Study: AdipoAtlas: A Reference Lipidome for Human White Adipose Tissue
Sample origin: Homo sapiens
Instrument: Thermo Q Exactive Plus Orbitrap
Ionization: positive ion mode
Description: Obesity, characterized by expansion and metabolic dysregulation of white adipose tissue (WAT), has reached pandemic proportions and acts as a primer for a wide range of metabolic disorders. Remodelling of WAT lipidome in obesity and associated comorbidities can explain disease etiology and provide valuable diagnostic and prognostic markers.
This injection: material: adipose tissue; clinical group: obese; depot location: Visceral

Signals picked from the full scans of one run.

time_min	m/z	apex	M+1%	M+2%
1.20	209.117	2.3e5	-	-
1.20	358.368	2.3e5	-	-
1.20	243.159	2.3e5	-	-
1.21	333.167	3.3e5	-	-
1.21	241.144	2.9e5	-	-
1.21	257.175	2.5e5	-	-
1.21	195.099	2.4e5	-	-
1.21	382.295	2.2e5	-	-
1.21	163.967	1.9e5	-	-
1.22	272.222	1.6e6	16	-
1.22	165.051	9.3e5	-	-
1.22	254.212	8.1e5	-	-
1.22	207.099	6.2e5	-	-
1.22	180.125	6.1e5	-	-
1.22	213.017	5.8e5	-	-
1.22	206.140	5.0e5	-	-
1.22	239.994	4.4e5	-	-
1.22	350.207	3.6e5	-	-
1.22	790.589	3.3e5	-	-
1.22	229.120	3.0e5	-	-
1.22	283.190	2.9e5	-	-
1.22	191.129	2.8e5	-	-
1.22	221.151	2.7e5	-	-
1.22	150.103	2.6e5	-	-
1.22	220.156	2.4e5	-	-
1.22	259.154	2.1e5	-	-
1.22	254.102	2.0e5	-	-
1.22	170.118	2.0e5	-	-
1.22	241.992	1.9e5	-	-
1.23	273.084	1.9e6	16	-
1.23	159.028	1.5e6	-	-
1.23	834.579	1.2e6	51	-
1.23	176.093	7.7e5	-	-
1.23	261.017	6.5e5	-	-
1.23	161.082	6.3e5	-	-
1.23	204.125	5.7e5	-	-
1.23	518.362	5.4e5	58	-
1.23	169.145	4.7e5	-	-
1.23	179.093	4.5e5	-	-
1.23	231.135	3.9e5	-	-
1.23	408.261	3.7e5	-	-
1.23	202.109	3.5e5	-	-
1.23	390.296	3.3e5	-	-
1.23	505.349	3.1e5	-	-
1.23	251.164	2.9e5	-	-
1.23	422.313	2.9e5	-	-
1.23	762.558	2.7e5	-	-
1.23	175.002	2.6e5	-	-
1.23	183.124	2.4e5	-	-
1.23	995.729	2.3e5	-	-
1.23	196.097	2.3e5	-	-
1.23	531.871	2.1e5	-	-
1.23	751.030	2.1e5	-	-
1.23	206.104	2.0e5	-	-
1.24	185.117	1.6e6	12	-
1.24	215.128	3.0e5	-	-
1.24	464.286	2.3e5	-	-
1.24	341.181	1.9e5	-	-
1.25	461.364	3.7e5	-	-
1.25	353.153	2.2e5	-	-
1.25	184.133	2.1e5	-	-
1.26	446.296	7.6e5	23	-
1.26	504.847	7.2e5	-	-
1.26	436.309	3.2e5	-	-
1.26	309.170	2.9e5	-	-
1.26	230.212	2.9e5	-	-
1.26	236.149	2.8e5	-	-
1.26	632.349	2.7e5	-	-
1.26	489.359	2.6e5	-	-
1.26	440.340	2.0e5	-	-
1.26	274.201	1.9e5	-	-
1.27	228.179	1.0e6	-	-
1.27	419.818	7.6e5	-	-
1.27	350.187	4.2e5	-	-
1.27	258.207	4.0e5	-	-
1.27	183.078	3.7e5	-	-
1.27	330.337	3.3e5	-	-
1.27	214.085	3.1e5	-	-
1.27	383.288	3.1e5	-	-
1.27	193.145	2.2e5	-	-
1.27	257.981	2.0e5	-	-
1.27	185.129	7.9e5	-	-
1.27	291.070	5.3e5	-	-
1.27	216.196	2.0e5	-	-
1.28	504.346	1.2e6	-	-
1.28	182.093	8.3e5	-	-
1.28	542.239	5.0e5	-	-
1.28	249.158	5.0e5	-	-
1.28	279.155	4.8e5	-	-
1.28	447.348	3.5e5	-	-
1.28	561.364	2.4e5	-	-
1.28	537.169	2.1e5	-	-
1.28	502.318	2.0e5	-	-
1.29	365.157	6.7e5	-	-
1.29	372.259	5.5e5	-	-
1.29	160.974	3.4e5	-	-
1.29	374.579	3.3e5	-	-
1.29	271.092	2.7e5	-	-
1.29	218.140	2.3e5	-	-
1.29	205.048	2.2e5	-	-
1.29	255.212	1.9e5	-	-
1.30	256.208	6.1e5	-	-
1.30	171.102	4.3e5	-	-
1.30	245.175	3.0e5	-	-
1.30	996.742	2.8e5	-	-
1.30	344.217	2.6e5	-	-
1.31	971.730	1.6e6	-	-
1.31	255.159	1.3e6	14	-
1.31	165.051	1.1e6	-	-
1.31	272.186	9.1e5	17	-
1.31	289.249	7.6e5	-	-
1.31	477.231	7.0e5	41	-
1.31	966.695	5.0e5	64	-
1.31	208.170	4.5e5	-	-
1.31	219.135	4.3e5	-	-
1.31	330.212	4.2e5	-	-
1.31	181.145	4.1e5	-	-
1.31	962.626	3.9e5	55	-
1.31	282.147	3.4e5	-	-
1.31	420.320	3.3e5	-	-
1.31	341.137	2.9e5	-	-
1.31	820.600	2.8e5	-	-
1.31	154.117	2.3e5	-	-
1.31	285.170	2.2e5	-	-
1.31	436.810	2.1e5	-	-
1.31	163.148	2.0e5	-	-
1.31	609.407	2.0e5	-	-
1.31	701.488	1.9e5	-	-
1.31	500.307	1.9e5	-	-
1.32	348.211	2.2e6	19	-
1.32	968.711	1.9e6	64	-
1.32	426.324	7.5e5	-	-
1.32	462.837	5.9e5	-	-
1.32	476.351	4.5e5	72	-
1.32	180.175	4.3e5	-	-
1.32	956.711	3.4e5	59	-
1.32	237.149	3.4e5	-	-
1.32	994.726	3.4e5	-	-
1.32	988.728	2.8e5	-	-
1.32	959.694	2.6e5	-	-
1.32	992.710	2.4e5	-	-
1.32	272.197	2.4e5	-	-
1.32	748.542	2.1e5	-	-
1.33	433.332	4.8e5	-	-
1.33	187.097	2.1e5	-	-
1.33	309.206	4.9e5	-	-
1.33	374.913	2.9e5	-	-
1.33	542.409	2.0e5	-	-
1.34	251.201	2.1e6	21	-
1.34	943.698	1.9e6	-	-
1.34	462.335	1.1e6	14	-
1.34	191.180	4.2e5	-	-
1.34	449.322	4.2e5	-	-
1.34	940.679	3.1e5	-	-
1.34	327.217	2.8e5	-	-
1.34	213.077	2.3e5	-	-
1.35	970.726	2.2e6	-	-
1.35	246.170	2.0e6	14	-
1.35	419.317	1.8e6	-	-
1.35	986.721	1.1e6	63	-
1.35	548.328	6.4e5	24	-
1.35	398.342	5.1e5	-	-
1.35	795.573	4.6e5	-	-
1.35	793.557	3.9e5	-	-
1.35	243.120	3.9e5	-	-
1.35	188.093	3.5e5	-	-
1.35	455.249	3.0e5	-	-
1.35	750.528	2.7e5	-	-
1.35	170.027	2.2e5	-	-
1.35	998.756	2.1e5	-	-
1.36	416.228	1.0e6	23	-
1.36	251.125	3.3e5	-	-
1.36	985.709	2.7e5	-	-
1.37	227.128	9.6e5	17	-
1.37	230.139	3.4e5	-	-
1.37	348.275	2.9e5	-	-
1.37	225.110	1.9e5	-	-
1.38	213.112	7.6e5	-	-
1.38	214.084	3.5e5	-	-
1.38	426.826	2.9e5	-	-
1.38	477.322	2.4e5	-	-
1.38	221.139	1.9e5	-	-
1.39	920.711	9.2e5	62	-
1.39	878.605	4.7e5	47	-
1.39	262.165	4.1e5	-	-
1.39	197.117	2.3e5	-	-
1.39	476.314	2.0e5	-	-
1.40	238.165	1.6e6	12	-
1.40	212.165	1.2e6	18	-
1.40	469.361	3.3e5	-	-
1.40	288.253	2.7e5	-	-
1.40	540.876	2.6e5	-	-
1.40	193.163	2.3e5	-	-
1.40	230.175	1.1e6	-	-
1.40	441.831	7.0e5	-	-
1.40	208.100	6.9e5	22	-
1.40	767.542	5.1e5	-	-
1.40	412.309	5.0e5	49	-
1.40	269.136	4.7e5	-	-
1.40	405.301	3.9e5	53	-
